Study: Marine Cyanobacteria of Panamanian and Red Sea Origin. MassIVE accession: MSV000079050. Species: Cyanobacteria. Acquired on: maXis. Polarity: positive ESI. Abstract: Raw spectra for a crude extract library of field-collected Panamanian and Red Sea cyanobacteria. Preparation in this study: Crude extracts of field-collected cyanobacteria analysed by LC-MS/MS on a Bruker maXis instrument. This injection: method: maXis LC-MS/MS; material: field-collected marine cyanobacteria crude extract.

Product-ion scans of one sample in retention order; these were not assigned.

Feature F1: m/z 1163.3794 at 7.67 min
mzs = [592.179, 593.183, 594.175, 595.181, 596.178, 597.178]
intensities = [79, 17, 100, 16, 14, 7]

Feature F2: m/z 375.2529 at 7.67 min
mzs = [100.033, 105.068, 107.086, 121.064, 122.096, 131.089, 134.095, 138.060, 143.080, 145.102, 147.114, 152.052, 168.051, 181.088, 249.108, 263.108, 290.191, 314.145, 342.223, 343.201, 356.195, 372.309, 372.707, 373.200, 373.292, 373.704, 375.251]
intensities = [4, 8, 3, 3, 4, 4, 3, 5, 6, 8, 3, 6, 4, 3, 6, 5, 3, 6, 5, 3, 3, 3, 8, 7, 3, 7, 100]

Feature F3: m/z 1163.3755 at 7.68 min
mzs = [592.178, 593.182, 594.176, 595.179, 596.175, 597.176, 1161.359, 1163.370]
intensities = [77, 24, 100, 25, 26, 6, 4, 6]

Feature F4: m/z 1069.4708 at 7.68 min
mzs = [210.152, 382.301, 485.000, 497.308, 498.272, 498.425, 499.275, 500.271, 501.273, 570.200, 592.178, 593.184, 594.178, 595.176, 596.178, 597.178]
intensities = [5, 5, 4, 4, 100, 4, 36, 33, 13, 6, 43, 7, 61, 16, 8, 11]

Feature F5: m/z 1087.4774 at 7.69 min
mzs = [498.272, 516.121, 516.285, 517.289, 518.283, 519.279, 592.178, 593.187, 594.177, 595.181, 595.266, 596.176, 597.186, 1085.453]
intensities = [8, 5, 79, 37, 42, 17, 73, 30, 100, 38, 9, 18, 6, 7]

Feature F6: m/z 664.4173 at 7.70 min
mzs = [95.088, 105.068, 105.086, 109.100, 117.072, 119.087, 120.083, 131.085, 133.097, 143.083, 145.094, 159.121, 172.043, 173.125, 185.127, 186.134, 203.153, 204.157, 214.155, 227.191, 255.188, 269.203, 301.156, 424.123, 493.327, 504.811, 526.299, 545.712, 593.184, 595.170, 661.451, 662.442, 664.414]
intensities = [3, 15, 4, 4, 7, 9, 4, 4, 3, 4, 6, 7, 4, 3, 5, 5, 38, 5, 4, 5, 3, 3, 4, 4, 3, 5, 5, 5, 3, 4, 4, 9, 100]

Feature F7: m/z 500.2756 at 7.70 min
mzs = [165.093, 203.153, 210.142, 211.151, 221.144, 236.152, 238.114, 247.200, 255.095, 291.233, 413.270, 416.130, 461.722, 479.290, 482.555, 485.347, 491.830, 493.812, 495.316, 497.306, 498.272, 500.271]
intensities = [7, 8, 9, 4, 5, 5, 5, 6, 5, 5, 6, 5, 5, 6, 5, 18, 5, 5, 5, 6, 100, 61]

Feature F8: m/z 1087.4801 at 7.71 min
mzs = [516.283, 517.287, 518.283, 519.286, 592.178, 593.185, 594.177, 595.180, 596.177, 1085.490, 1087.473]
intensities = [90, 33, 30, 12, 58, 21, 100, 26, 24, 5, 5]

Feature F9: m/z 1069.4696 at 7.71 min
mzs = [210.146, 496.312, 498.274, 499.277, 500.273, 501.268, 502.287, 554.176, 555.189, 572.191, 574.188, 592.179, 593.180, 594.175, 595.179, 596.182, 597.178]
intensities = [7, 5, 100, 37, 31, 7, 5, 6, 4, 7, 6, 44, 11, 66, 28, 25, 7]

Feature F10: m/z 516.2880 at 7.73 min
mzs = [105.070, 203.152, 210.156, 430.747, 480.318, 494.736, 496.294, 498.276, 514.273, 514.326, 514.764, 516.285]
intensities = [2, 3, 2, 2, 2, 3, 2, 2, 2, 2, 2, 100]

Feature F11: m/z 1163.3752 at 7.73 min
mzs = [592.180, 593.183, 594.177, 595.179, 596.176, 597.180]
intensities = [75, 20, 100, 29, 22, 6]

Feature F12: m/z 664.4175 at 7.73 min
mzs = [93.070, 105.069, 119.081, 129.072, 133.099, 143.081, 145.099, 157.105, 158.103, 171.117, 177.111, 185.132, 186.129, 203.155, 204.156, 227.184, 268.103, 291.234, 329.200, 423.117, 511.196, 572.188, 644.205, 652.769, 661.149, 661.457, 662.374, 664.414]
intensities = [5, 7, 5, 5, 7, 3, 7, 4, 7, 6, 3, 3, 4, 39, 6, 3, 3, 5, 5, 5, 4, 3, 5, 5, 5, 4, 3, 100]

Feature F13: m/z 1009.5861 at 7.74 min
mzs = [516.284, 517.291, 518.282, 519.280]
intensities = [100, 21, 24, 9]

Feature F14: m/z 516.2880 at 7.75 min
mzs = [116.069, 248.052, 331.716, 361.179, 462.188, 462.706, 499.269, 511.332, 512.840, 513.325, 513.797, 513.837, 514.253, 514.547, 516.284]
intensities = [2, 3, 2, 3, 3, 3, 2, 2, 6, 2, 3, 4, 4, 2, 100]

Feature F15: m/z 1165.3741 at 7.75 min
mzs = [592.181, 593.180, 594.178, 594.823, 595.178, 596.174, 597.177, 662.311, 1163.363]
intensities = [64, 20, 100, 4, 31, 43, 11, 4, 4]

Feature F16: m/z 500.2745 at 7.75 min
mzs = [133.084, 147.075, 193.131, 203.155, 210.148, 359.204, 485.347, 487.343, 498.275, 498.396, 500.273]
intensities = [4, 5, 5, 5, 5, 6, 7, 5, 100, 5, 34]

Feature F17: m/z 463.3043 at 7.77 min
mzs = [107.087, 127.035, 134.093, 145.099, 147.110, 152.142, 156.076, 162.127, 163.113, 180.137, 181.146, 186.084, 187.091, 194.153, 215.089, 219.092, 220.095, 337.156, 377.196, 409.286, 412.279, 444.265, 445.269, 446.257, 447.281, 455.776, 460.290, 461.275, 463.301]
intensities = [4, 3, 3, 2, 3, 3, 2, 2, 2, 16, 3, 6, 2, 3, 5, 3, 3, 2, 3, 4, 2, 13, 4, 2, 3, 3, 3, 2, 100]

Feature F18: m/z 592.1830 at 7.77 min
mzs = [121.069, 133.083, 142.070, 165.094, 193.133, 210.152, 230.111, 247.204, 248.203, 287.161, 294.896, 301.310, 344.121, 368.175, 447.262, 453.195, 466.779, 469.241, 509.267, 510.285, 519.098, 539.264, 572.200, 573.396, 573.465, 574.406, 589.379, 590.428, 592.180]
intensities = [10, 9, 10, 10, 11, 9, 13, 37, 10, 9, 12, 15, 12, 12, 10, 9, 16, 16, 12, 9, 14, 12, 8, 67, 10, 22, 9, 100, 88]

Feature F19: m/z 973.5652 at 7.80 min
mzs = [496.274, 498.274, 499.275, 500.095, 500.273, 501.277, 516.292, 970.629]
intensities = [4, 100, 31, 4, 50, 19, 6, 5]

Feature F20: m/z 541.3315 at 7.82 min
mzs = [105.069, 116.026, 119.083, 120.079, 129.070, 131.084, 133.101, 139.057, 143.062, 145.062, 146.109, 171.117, 179.136, 187.978, 189.977, 203.154, 204.154, 219.070, 227.158, 249.134, 250.152, 252.118, 269.201, 298.112, 301.176, 465.212, 495.706, 498.593, 508.002, 521.257, 523.335, 529.375, 538.163, 539.269, 539.334, 541.329]
intensities = [12, 6, 5, 9, 10, 5, 8, 4, 15, 5, 4, 6, 5, 7, 11, 42, 11, 5, 5, 6, 5, 4, 11, 4, 6, 5, 5, 5, 4, 8, 5, 10, 6, 11, 6, 100]

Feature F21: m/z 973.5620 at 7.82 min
mzs = [381.210, 496.268, 498.273, 499.277, 500.275, 501.273, 502.275, 973.564]
intensities = [4, 7, 100, 31, 58, 16, 4, 4]

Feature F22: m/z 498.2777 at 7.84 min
mzs = [105.069, 119.088, 121.065, 121.105, 123.080, 135.113, 144.102, 148.104, 157.094, 172.092, 173.137, 177.128, 194.151, 205.127, 222.165, 239.092, 241.148, 245.217, 263.167, 321.177, 338.671, 339.174, 348.204, 359.201, 381.202, 441.242, 459.286, 460.274, 461.281, 478.295, 480.338, 485.346, 495.336, 495.839, 496.259, 498.273]
intensities = [3, 1, 3, 2, 1, 2, 1, 1, 1, 1, 1, 3, 2, 1, 1, 1, 1, 1, 1, 1, 2, 1, 1, 1, 2, 1, 2, 3, 3, 2, 1, 6, 2, 2, 2, 100]

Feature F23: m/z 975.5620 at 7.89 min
mzs = [498.274, 499.277, 500.270, 501.273, 502.270]
intensities = [100, 40, 42, 16, 5]

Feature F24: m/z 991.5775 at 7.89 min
mzs = [496.297, 498.274, 499.276, 500.274, 501.271, 516.285, 517.289, 518.292]
intensities = [7, 100, 28, 29, 13, 22, 5, 4]

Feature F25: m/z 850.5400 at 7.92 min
mzs = [315.168, 335.184, 371.263, 372.254, 374.756, 375.251, 376.253, 377.260, 498.274, 499.279, 500.271, 501.270, 502.273, 511.338, 807.981]
intensities = [6, 5, 6, 5, 7, 100, 19, 11, 90, 23, 28, 14, 11, 6, 6]

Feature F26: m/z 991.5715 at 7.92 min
mzs = [105.069, 375.251, 498.274, 499.281, 500.274, 501.267, 516.282, 518.297, 520.297]
intensities = [5, 5, 100, 33, 32, 7, 10, 5, 4]

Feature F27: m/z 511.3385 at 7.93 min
mzs = [105.069, 125.099, 142.080, 145.100, 155.159, 157.098, 159.123, 161.137, 175.110, 186.126, 187.107, 187.127, 203.006, 203.153, 204.153, 229.166, 255.188, 267.188, 269.197, 270.204, 275.150, 283.218, 284.223, 289.146, 301.175, 315.184, 371.015, 431.337, 447.330, 493.321, 494.313, 502.328, 503.847, 508.336, 509.337, 511.335]
intensities = [28, 6, 6, 5, 6, 5, 9, 5, 7, 15, 6, 6, 6, 76, 17, 11, 9, 7, 20, 7, 6, 8, 10, 6, 10, 5, 5, 6, 6, 7, 5, 9, 6, 16, 15, 100]

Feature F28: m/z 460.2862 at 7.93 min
mzs = [107.103, 137.136, 145.099, 147.075, 162.123, 163.114, 165.100, 177.110, 178.157, 180.141, 182.122, 196.168, 255.124, 315.180, 337.201, 377.189, 441.299, 441.329, 442.325, 444.266, 445.274, 446.264, 457.757, 458.253, 460.290]
intensities = [22, 22, 22, 25, 25, 33, 25, 27, 30, 100, 23, 32, 22, 30, 22, 17, 26, 17, 16, 57, 29, 27, 22, 20, 37]

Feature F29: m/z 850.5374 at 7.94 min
mzs = [203.147, 319.266, 375.250, 376.252, 478.263, 498.274, 499.277, 500.271, 501.274, 532.248, 593.363, 808.004, 808.204, 847.420]
intensities = [6, 8, 100, 21, 9, 71, 44, 32, 25, 8, 8, 24, 8, 10]

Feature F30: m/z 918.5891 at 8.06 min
mzs = [203.154, 210.146, 259.146, 359.303, 386.747, 390.265, 422.250, 441.191, 441.254, 442.239, 443.245, 454.927, 498.272, 499.280, 500.273, 513.132, 578.328, 677.979, 678.983, 783.017, 789.978, 848.173, 918.577]
intensities = [63, 24, 16, 24, 25, 21, 18, 29, 43, 23, 29, 24, 100, 40, 85, 18, 16, 45, 16, 24, 54, 24, 46]

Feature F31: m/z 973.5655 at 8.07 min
mzs = [498.275, 499.277, 500.273, 501.273]
intensities = [100, 26, 36, 8]

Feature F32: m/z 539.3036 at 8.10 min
mzs = [105.068, 133.099, 134.104, 135.116, 139.127, 157.099, 158.104, 159.119, 203.152, 249.143, 269.202, 313.268, 397.249, 409.258, 419.229, 420.223, 421.237, 434.248, 435.254, 436.255, 451.262, 452.256, 463.284, 478.267, 489.252, 492.255, 494.275, 507.273, 508.278, 510.263, 529.577, 537.155, 537.245, 537.335, 537.388, 539.301]
intensities = [10, 9, 4, 5, 4, 4, 4, 8, 31, 13, 9, 5, 4, 5, 5, 7, 20, 12, 21, 7, 5, 6, 5, 5, 6, 5, 11, 25, 22, 6, 4, 4, 5, 8, 6, 100]

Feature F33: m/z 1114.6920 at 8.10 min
mzs = [498.275, 499.276, 500.270, 501.267, 502.282, 643.118]
intensities = [100, 39, 25, 13, 4, 5]

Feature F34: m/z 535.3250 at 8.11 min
mzs = [119.084, 135.103, 143.062, 203.155, 205.117, 209.118, 269.203, 283.173, 401.278, 405.104, 406.224, 421.239, 422.239, 434.253, 435.259, 436.252, 447.246, 451.261, 463.287, 478.306, 492.250, 499.339, 507.273, 508.275, 510.252, 529.842, 532.252, 532.338, 533.258, 533.351, 535.324]
intensities = [17, 36, 49, 16, 20, 23, 32, 20, 14, 23, 17, 53, 25, 30, 58, 22, 15, 14, 24, 17, 17, 21, 100, 16, 15, 24, 14, 23, 31, 39, 68]

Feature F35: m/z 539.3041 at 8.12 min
mzs = [76.094, 93.070, 105.072, 111.025, 119.084, 143.057, 145.099, 159.116, 181.934, 203.152, 249.145, 405.206, 406.222, 421.235, 421.380, 422.228, 422.255, 434.246, 435.252, 436.257, 437.254, 448.270, 449.271, 451.250, 463.281, 464.285, 485.180, 494.269, 495.275, 499.290, 507.275, 508.278, 509.280, 537.311, 537.362, 539.302]
intensities = [3, 5, 7, 4, 5, 4, 5, 3, 4, 13, 8, 5, 5, 21, 4, 5, 5, 13, 22, 10, 4, 4, 5, 8, 5, 4, 3, 4, 4, 4, 33, 17, 4, 5, 6, 100]

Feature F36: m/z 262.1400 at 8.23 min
mzs = [93.025, 118.026, 155.065, 171.115, 187.075, 189.092, 196.100, 197.104, 201.093, 202.097, 203.105, 204.113, 205.114, 207.095, 208.100, 209.104, 210.095, 211.266, 216.113, 217.120, 218.128, 219.135, 223.121, 224.124, 229.104, 230.127, 231.139, 232.130, 235.147, 238.013, 238.128, 239.137, 242.049, 253.135, 254.139, 262.139]
intensities = [6, 6, 6, 6, 6, 6, 6, 11, 7, 10, 15, 12, 6, 10, 15, 19, 7, 6, 10, 28, 14, 7, 31, 8, 6, 8, 11, 15, 6, 9, 58, 25, 7, 100, 7, 26]

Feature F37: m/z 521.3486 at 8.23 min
mzs = [116.044, 124.084, 132.085, 155.064, 186.127, 187.127, 203.154, 223.133, 242.161, 269.199, 412.232, 426.778, 446.273, 450.214, 451.257, 486.815, 491.222, 493.261, 498.988, 502.276, 502.832, 506.267, 507.487, 509.320, 511.311, 518.336, 518.844, 519.248, 519.331, 519.831, 521.344]
intensities = [16, 13, 13, 10, 12, 8, 9, 11, 13, 22, 13, 14, 14, 13, 13, 14, 20, 25, 14, 16, 15, 11, 11, 13, 19, 18, 36, 22, 31, 36, 100]

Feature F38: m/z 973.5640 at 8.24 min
mzs = [498.276, 499.277, 500.273, 501.274]
intensities = [100, 28, 29, 8]

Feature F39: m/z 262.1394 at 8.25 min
mzs = [144.082, 170.097, 181.082, 195.094, 196.101, 197.109, 202.097, 203.105, 204.109, 208.099, 209.107, 210.111, 211.102, 216.119, 217.122, 218.130, 223.118, 224.127, 225.123, 229.124, 230.129, 231.136, 232.130, 237.137, 238.128, 239.135, 244.127, 253.134, 254.136, 262.137]
intensities = [7, 8, 8, 10, 12, 6, 12, 17, 7, 15, 16, 8, 7, 14, 40, 16, 21, 9, 13, 7, 13, 22, 56, 6, 55, 27, 19, 100, 9, 34]

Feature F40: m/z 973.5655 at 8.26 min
mzs = [498.276, 499.278, 500.273, 501.275]
intensities = [100, 28, 30, 8]
